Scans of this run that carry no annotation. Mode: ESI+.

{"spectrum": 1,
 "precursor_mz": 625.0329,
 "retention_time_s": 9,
 "mz_values": [393.9711,477.9897,540.0060,558.0182,622.0286,623.0319],
 "intensity_values": [3,5,12,4,100,19]}

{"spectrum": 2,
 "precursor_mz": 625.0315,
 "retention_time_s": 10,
 "mz_values": [477.9895,540.0075,558.0185,622.0287,623.0320],
 "intensity_values": [5,12,4,100,19]}

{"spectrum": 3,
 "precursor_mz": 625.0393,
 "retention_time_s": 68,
 "mz_values": [477.9914,540.0058,558.0172,622.0291,623.0322],
 "intensity_values": [5,12,3,100,18]}

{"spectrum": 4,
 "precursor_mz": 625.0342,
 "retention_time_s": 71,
 "mz_values": [477.9886,540.0065,558.0181,622.0291,623.0323],
 "intensity_values": [4,12,4,100,19]}

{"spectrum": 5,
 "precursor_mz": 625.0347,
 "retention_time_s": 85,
 "mz_values": [477.9911,540.0076,558.0174,622.0289,623.0313],
 "intensity_values": [4,12,3,100,19]}

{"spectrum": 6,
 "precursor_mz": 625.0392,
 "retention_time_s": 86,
 "mz_values": [475.9959,477.9893,540.0059,558.0167,622.0286,623.0322],
 "intensity_values": [3,5,13,4,100,18]}

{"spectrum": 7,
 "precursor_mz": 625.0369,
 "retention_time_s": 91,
 "mz_values": [477.9897,540.0068,558.0179,622.0288,623.0319],
 "intensity_values": [5,11,4,100,19]}

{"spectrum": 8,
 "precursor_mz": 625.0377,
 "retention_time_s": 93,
 "mz_values": [477.9913,540.0056,558.0174,622.0287,623.0325],
 "intensity_values": [5,13,4,100,19]}

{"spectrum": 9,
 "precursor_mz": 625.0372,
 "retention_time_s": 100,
 "mz_values": [477.9907,540.0064,558.0169,622.0288,623.0314],
 "intensity_values": [5,12,4,100,21]}

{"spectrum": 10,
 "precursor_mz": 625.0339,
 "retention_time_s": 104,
 "mz_values": [393.9724,475.9950,477.9906,540.0067,558.0167,622.0288,623.0322],
 "intensity_values": [3,3,5,12,4,100,20]}

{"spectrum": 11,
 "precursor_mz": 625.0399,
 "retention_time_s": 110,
 "mz_values": [477.9911,540.0073,558.0182,622.0283,623.0313],
 "intensity_values": [6,11,4,100,19]}

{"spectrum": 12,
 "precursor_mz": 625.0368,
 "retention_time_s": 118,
 "mz_values": [477.9894,540.0070,558.0192,622.0284,623.0321],
 "intensity_values": [4,11,3,100,19]}

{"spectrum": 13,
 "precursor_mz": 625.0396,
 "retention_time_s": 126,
 "mz_values": [393.9717,455.9884,475.9951,477.9904,540.0069,558.0164,622.0285,623.0317],
 "intensity_values": [3,3,3,5,12,4,100,19]}

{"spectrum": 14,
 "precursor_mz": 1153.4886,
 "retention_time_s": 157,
 "mz_values": [100.0769,126.0547,158.0826,172.0970,190.1077,191.1127,200.0557,218.0666,286.0928,302.0847,304.1031,310.0909,328.1038,346.1169,347.1200,364.1238,552.1915,1153.4901],
 "intensity_values": [14,6,6,5,100,11,5,45,16,5,10,7,12,33,5,25,6,30]}

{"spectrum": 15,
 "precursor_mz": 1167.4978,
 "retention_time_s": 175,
 "mz_values": [100.0755,158.0799,190.1087,191.1115,200.0571,218.0661,219.0710,260.0742,286.0905,304.1050,310.0927,328.1021,346.1148,347.1159,364.1249,365.1249,552.1937,1167.5148],
 "intensity_values": [22,6,100,9,12,48,10,7,17,22,11,11,42,9,27,7,6,24]}

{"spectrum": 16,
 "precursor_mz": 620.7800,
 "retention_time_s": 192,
 "mz_values": [269.9384,289.9432,291.9385,311.9472,331.9550,351.9624,373.9651,393.9728,395.9684,413.9786,415.9734,455.9888,457.9810,475.9939,477.9915,540.0062,541.0084,558.0164],
 "intensity_values": [4,6,4,4,10,6,4,21,4,16,11,16,5,23,39,100,11,31]}

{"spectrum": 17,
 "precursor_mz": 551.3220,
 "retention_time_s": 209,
 "mz_values": [86.0961,120.0818,146.0805,159.0905,191.0710,233.1678,259.1655,263.1426,361.2719,387.2409,551.3211],
 "intensity_values": [3,4,13,4,9,4,13,13,4,4,100]}

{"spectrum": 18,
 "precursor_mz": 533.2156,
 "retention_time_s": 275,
 "mz_values": [142.9391,144.9338,413.2699,414.2648,415.3274,417.2391,418.2384,435.2526,533.2119],
 "intensity_values": [100,5,12,4,6,10,3,3,19]}

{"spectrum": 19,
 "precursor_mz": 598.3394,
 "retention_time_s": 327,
 "mz_values": [135.1199,162.0563,163.0594,180.1048,181.1111,190.0508,208.0605,209.0625,355.2647,529.2891],
 "intensity_values": [4,100,11,4,5,65,60,5,14,5]}

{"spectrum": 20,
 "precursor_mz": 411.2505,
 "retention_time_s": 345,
 "mz_values": [411.2501],
 "intensity_values": [100]}

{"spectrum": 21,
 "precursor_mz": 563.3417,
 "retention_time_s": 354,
 "mz_values": [505.3329,563.3396],
 "intensity_values": [13,100]}

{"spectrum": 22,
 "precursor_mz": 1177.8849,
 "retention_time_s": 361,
 "mz_values": [339.2694,357.2807,358.2831,359.2882,373.2742,375.2904,376.2920,785.5919,786.5962],
 "intensity_values": [7,100,28,4,4,16,6,10,5]}

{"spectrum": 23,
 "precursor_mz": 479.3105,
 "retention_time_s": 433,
 "mz_values": [477.2644,479.3128],
 "intensity_values": [5,100]}

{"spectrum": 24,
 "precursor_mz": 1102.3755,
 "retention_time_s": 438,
 "mz_values": [477.3316,481.3634,482.3649,483.3796,644.0106,645.0171],
 "intensity_values": [4,29,8,3,100,14]}

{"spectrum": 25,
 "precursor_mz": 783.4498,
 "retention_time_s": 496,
 "mz_values": [409.2212,497.2744,511.2861,512.3011,783.4506],
 "intensity_values": [6,5,5,6,100]}

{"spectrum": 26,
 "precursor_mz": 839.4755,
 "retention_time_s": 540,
 "mz_values": [295.1480,329.2464,383.1626,479.2628,567.3138,568.3240,655.3279,751.4177,839.4768],
 "intensity_values": [4,2,5,5,4,3,3,4,100]}

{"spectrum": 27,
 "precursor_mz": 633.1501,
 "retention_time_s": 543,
 "mz_values": [80.9491,281.0546,356.0746,633.1520],
 "intensity_values": [4,4,4,100]}

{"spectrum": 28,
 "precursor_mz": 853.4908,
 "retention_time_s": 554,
 "mz_values": [295.1555,309.1772,400.7404,479.2596,567.3141,581.3280,669.3447,765.4353,765.4705,853.4918],
 "intensity_values": [4,2,2,3,4,5,2,2,3,100]}

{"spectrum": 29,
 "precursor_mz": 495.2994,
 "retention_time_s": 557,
 "mz_values": [184.8880,495.2989],
 "intensity_values": [5,100]}

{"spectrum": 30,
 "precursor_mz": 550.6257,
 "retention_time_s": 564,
 "mz_values": [279.2826,280.2637,281.3001,282.2776,283.2817,297.2895,298.3510,299.3048,548.6158,550.6293],
 "intensity_values": [3,4,4,9,4,4,3,5,5,100]}

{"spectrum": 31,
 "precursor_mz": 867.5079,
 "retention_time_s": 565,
 "mz_values": [581.3213,669.3544,765.4514,867.5081],
 "intensity_values": [7,7,6,100]}

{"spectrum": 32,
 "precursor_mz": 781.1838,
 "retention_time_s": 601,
 "mz_values": [147.0650,223.0627,284.8159,301.0566,341.0157,355.0753,356.0595,357.0686,358.0694,360.0323,372.1044,373.0986,431.0863,781.1887],
 "intensity_values": [4,8,3,5,4,8,3,11,3,3,4,4,4,100]}

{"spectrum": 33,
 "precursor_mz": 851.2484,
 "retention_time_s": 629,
 "mz_values": [73.0465,223.0630,225.0423,281.0513,285.0135,299.0614,341.0152,355.0706,356.0696,357.0722,359.0293,360.0319,371.1006,372.1017,373.0998,415.0349,429.0882,430.0927],
 "intensity_values": [8,18,9,15,16,31,17,100,38,20,24,9,23,13,9,10,20,8]}

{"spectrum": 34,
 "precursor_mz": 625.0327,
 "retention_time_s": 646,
 "mz_values": [477.9897,540.0064,558.0167,622.0280,623.0309],
 "intensity_values": [5,13,4,100,19]}

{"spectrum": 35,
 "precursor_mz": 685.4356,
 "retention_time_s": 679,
 "mz_values": [206.8945,685.4341],
 "intensity_values": [2,100]}

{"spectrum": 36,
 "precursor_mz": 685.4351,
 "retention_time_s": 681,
 "mz_values": [129.9877,685.4357],
 "intensity_values": [1,100]}

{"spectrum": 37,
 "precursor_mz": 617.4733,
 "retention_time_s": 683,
 "mz_values": [331.9541,393.9704,413.9818,415.9627,455.9896,457.9796,475.9904,477.9855,540.0079,558.0180,559.4580,559.5172,560.5211,561.5237],
 "intensity_values": [5,5,6,3,5,3,4,9,26,14,5,100,31,7]}

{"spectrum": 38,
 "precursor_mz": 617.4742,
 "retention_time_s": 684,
 "mz_values": [245.9398,289.9445,331.9501,351.9646,353.9633,393.9711,413.9838,415.9683,455.9910,475.9939,477.9913,540.0096,558.0184,559.5167,560.5186,561.5231,615.5780],
 "intensity_values": [3,8,3,5,4,5,4,4,6,9,7,22,7,100,35,10,7]}

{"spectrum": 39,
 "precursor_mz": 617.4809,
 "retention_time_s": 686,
 "mz_values": [125.9917,331.9640,351.9664,393.9709,413.9766,415.9796,455.9885,476.0053,477.9915,540.0090,558.0155,559.5195,560.5191,615.5828],
 "intensity_values": [4,5,4,11,7,6,9,5,10,42,8,100,33,9]}

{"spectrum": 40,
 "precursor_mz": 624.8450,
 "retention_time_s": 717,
 "mz_values": [216.9220,226.9525,393.9725,477.9922,540.0073,558.0169,622.0286,623.0316],
 "intensity_values": [3,4,5,5,12,3,100,15]}

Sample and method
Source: Mus musculus
Mass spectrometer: maXis
Study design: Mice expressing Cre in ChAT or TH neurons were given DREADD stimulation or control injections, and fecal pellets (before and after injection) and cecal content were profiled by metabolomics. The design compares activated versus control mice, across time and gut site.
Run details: latitude and longitude as deposited: 34.15 N, 118.14 W; time: post-injection day 5; material: fecal pellet; treatment: control (no stimulation); method: C18 UHPLC maXis positive; extract: 50% methanol; genotype: TH-Cre
Title: Caltech - Metabolomics Mouse Gut Samples
MassIVE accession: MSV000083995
